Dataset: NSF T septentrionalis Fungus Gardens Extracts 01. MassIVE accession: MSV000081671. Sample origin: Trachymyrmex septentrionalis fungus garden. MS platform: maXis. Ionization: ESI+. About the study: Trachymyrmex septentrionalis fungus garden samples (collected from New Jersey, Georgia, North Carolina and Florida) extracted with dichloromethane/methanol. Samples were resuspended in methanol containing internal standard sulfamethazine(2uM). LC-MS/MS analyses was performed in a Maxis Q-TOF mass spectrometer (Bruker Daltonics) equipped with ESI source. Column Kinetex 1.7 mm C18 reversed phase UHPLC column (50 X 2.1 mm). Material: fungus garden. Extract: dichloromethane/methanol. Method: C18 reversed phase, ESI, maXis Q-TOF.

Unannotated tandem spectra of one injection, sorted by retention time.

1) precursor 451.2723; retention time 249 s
438.2341	59
437.8949	80
437.2317	100
419.2582	62
350.6854	54
347.1809	52
337.2090	50
327.9963	63
324.0576	60
305.1452	54
229.0738	54
209.1243	65
191.0344	66

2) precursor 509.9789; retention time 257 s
498.4928	51
484.2574	100
462.2947	42
438.0838	42
425.4947	61
415.1398	71
402.8480	41
395.4885	64
372.0680	45
363.0043	73
341.1750	49
315.9844	42
261.1167	43
214.8898	57
213.1615	68
196.0834	47
195.9874	48
188.1022	84

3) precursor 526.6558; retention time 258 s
524.1672	52
511.2808	45
507.2816	45
481.2499	51
452.3633	50
446.9711	46
430.9458	46
416.4005	46
368.9490	45
352.9862	66
324.0838	49
305.1581	91
303.1411	49
297.0498	53
289.0182	58
274.1778	47
221.1409	100

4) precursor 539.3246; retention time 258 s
525.2958	96
514.2614	73
476.0431	72
437.2319	76
405.1992	68
403.0245	100
399.1934	88
351.2010	63
349.1785	66
347.2256	62
342.4201	71
331.1644	88
308.9588	91
302.9566	63
286.1364	100
210.1158	66
177.1115	78
175.0840	68

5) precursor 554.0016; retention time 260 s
481.2734	100
439.2273	63
393.2292	54
375.1902	63
342.9905	61
243.1139	68
233.1293	82
232.1317	57
229.1637	57
166.0882	74

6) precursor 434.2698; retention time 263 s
408.8847	6
403.7098	7
396.2727	14
395.2648	100
394.2506	7
393.2497	21
374.0515	6
367.2621	22
342.1875	8
339.0352	10
296.1957	86
280.8885	9
252.9676	7
217.1405	6
201.0600	8
200.1481	8
199.1329	6
197.1266	24

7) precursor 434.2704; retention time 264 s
425.2361	9
417.2558	7
396.2674	28
395.2657	100
393.2418	20
368.7274	9
367.2731	32
366.2534	7
297.1977	12
296.2002	66
294.1783	12
280.0795	11
247.1585	7
231.0165	7
198.1354	9
197.1275	65
177.1113	10
164.9852	7

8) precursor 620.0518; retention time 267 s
589.1411	66
587.9988	92
584.5242	84
578.3118	67
540.0187	77
516.5160	86
480.8622	73
469.2494	97
446.8845	91
438.9586	70
428.9034	100
424.7117	67
417.2131	76
413.8361	66
337.1319	88
333.9198	91
324.9207	80
261.0302	70

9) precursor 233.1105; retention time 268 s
233.1114	100
225.0069	2

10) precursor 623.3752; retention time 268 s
613.3428	69
607.3298	70
606.2484	74
595.3446	87
556.7837	82
545.5904	78
481.2628	100
467.8123	69
460.9235	65
366.9169	93
363.9780	69
359.2574	69
333.1707	68
320.0169	78
245.9092	64
221.1427	80
216.9594	75
177.1086	73

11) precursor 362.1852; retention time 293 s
351.1447	30
331.0623	11
305.0656	15
303.1152	31
303.0755	52
285.0968	69
285.0730	27
267.0902	52
259.0778	11
257.1256	33
251.1264	15
248.1184	66
222.0320	17
221.0336	72
203.0223	100
189.0033	11
186.0169	11
185.0132	85

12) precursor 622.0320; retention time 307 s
622.0263	100
619.3349	8
611.6520	10
589.9680	9
582.7997	10
568.1700	8
548.3240	10
540.0034	10
527.2993	9
516.2276	8
409.1760	11
399.2085	8
390.9799	9
297.1883	10
290.0096	8
287.1557	9
280.9172	8
209.1281	13

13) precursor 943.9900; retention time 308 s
943.9929	100
850.4979	10
768.0780	9
733.3428	9
669.0090	15
663.0673	12
620.0949	14
577.7667	11
547.1255	13
547.0340	9
504.2784	15
458.1689	14
440.3580	21
439.3453	13
438.9916	11
425.1489	14
421.3422	22
271.9513	9

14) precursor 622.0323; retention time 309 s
622.0300	100
602.0945	9
591.3478	9
591.0021	8
583.1651	9
557.2438	8
548.2954	12
519.4296	8
501.2112	9
436.4005	10
423.2279	10
402.9040	11
376.4334	11
350.1831	10
296.0791	9
294.8333	10
209.1170	15
177.1128	9

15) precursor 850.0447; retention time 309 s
807.9984	100
690.5733	10
675.1263	12
648.6396	10
640.7620	9
630.1172	15
620.9435	10
602.8545	10
590.4710	13
545.0280	14
533.9453	11
506.9047	12
459.9612	11
436.8900	10
362.9013	11
323.0080	22
314.2094	10
299.2540	11

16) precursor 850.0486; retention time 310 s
810.0220	8
808.9947	19
808.0015	100
791.5049	9
769.3460	9
741.3357	9
711.2731	8
657.8014	9
575.3791	8
574.0090	8
555.1839	10
460.9263	8
426.2748	8
307.0281	9
286.1368	10
283.0655	11
281.2158	9
251.1125	8

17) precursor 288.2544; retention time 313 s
249.0714	9
229.2322	33
228.7532	6
228.2302	100
211.1450	11
205.0779	7
191.1754	5

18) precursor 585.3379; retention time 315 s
585.3355	23
444.8450	16
372.2477	16
372.1973	14
371.2165	100
370.4451	19
337.0991	18
329.0587	18
326.1938	16
324.2188	77
299.9763	17
280.8682	18
279.0571	17
269.0205	19
250.8090	18
216.1227	98
203.1137	14
202.1061	17

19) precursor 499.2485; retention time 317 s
499.2503	100
456.1884	9
447.8882	9
445.3267	10
399.1738	12
382.9570	20
332.9792	16
323.0514	12
303.1469	10
297.0613	10
293.0553	12
291.0513	10
285.9824	9
279.0436	11
263.9438	10
241.0182	12
239.0543	12
229.0753	10

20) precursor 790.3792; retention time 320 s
409.1619	66
389.1845	5
388.1803	18
387.1797	100
268.1240	7
267.1221	41

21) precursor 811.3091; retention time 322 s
713.9155	5
713.3390	4
699.1857	6
623.2146	5
597.7124	6
524.0411	4
491.5719	5
474.2863	5
428.1413	7
427.1396	7
426.1396	25
425.1342	100
411.1627	5
410.1670	8
409.1614	15
403.8802	4
388.0611	6
211.1886	5

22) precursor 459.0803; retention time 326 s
422.2898	20
384.8860	14
377.0331	13
362.2657	14
343.0815	13
321.0789	13
311.2348	13
302.9049	12
299.8484	21
293.0899	19
292.0956	100
288.9874	15
259.1089	41
244.0895	25
231.1215	15
227.1360	16
215.1483	15
186.1014	18

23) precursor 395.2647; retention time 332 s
380.2972	13
359.1995	8
323.0129	12
321.2253	10
321.0729	6
312.9880	13
311.0029	8
309.1967	10
282.0929	12
279.9561	7
254.2476	100
251.1300	12
245.1573	11
232.0925	14
227.1046	20
223.0949	16
203.1055	11
199.1149	14

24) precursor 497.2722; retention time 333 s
497.2716	100
495.2864	8
477.1484	4
416.8471	6
397.1608	7
372.8809	7
369.1180	9
364.1641	9
331.0353	7
291.0843	5
280.0812	8
270.9365	15
269.2062	10
253.0925	9
219.9453	9
210.9763	11
207.0275	12
204.0814	12

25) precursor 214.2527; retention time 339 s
214.3898	10
214.3309	8
214.2545	100
213.9868	9

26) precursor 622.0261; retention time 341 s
622.0299	100
608.1351	13
518.9634	8
514.9956	7
468.9993	9
450.1702	8
446.9940	7
437.7090	8
422.0032	9
417.2049	9
337.0235	10
330.0891	11
314.9294	8
248.9405	12
232.9443	8
217.1196	8
204.9817	9
176.0699	9

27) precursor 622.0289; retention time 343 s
622.0308	100
620.3544	9
539.9989	9
539.0586	10
526.5139	9
518.1959	9
517.4963	14
501.0940	11
453.0683	14
449.0652	8
410.1624	10
409.1693	40
408.3937	8
386.1863	9
352.2846	8
309.1963	9
292.9140	9
208.9355	8

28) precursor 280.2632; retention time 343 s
280.2657	100
274.0035	17
265.0129	14
259.0462	10
234.9906	11
222.1849	15
219.0982	22
210.1817	10
203.0811	17
191.0834	9
184.8338	11

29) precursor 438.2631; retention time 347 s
395.2070	27
356.1682	32
341.1339	34
327.1198	33
322.3107	22
316.9435	23
298.2477	50
297.2369	100
296.0474	21
276.9578	57
275.0241	26
267.2508	20
267.1318	25
225.1997	24
210.8941	32
193.1337	30
193.0133	22
186.1373	33

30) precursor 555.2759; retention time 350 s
555.2786	100
446.0946	3
437.2298	2
437.1925	10
388.6944	3
364.0893	3
354.7981	2
353.0606	2
351.0138	2
336.0877	3
293.1149	2
278.9937	3
253.1384	3
251.1172	2
250.0637	3
220.8582	2
213.1606	4
193.1796	3
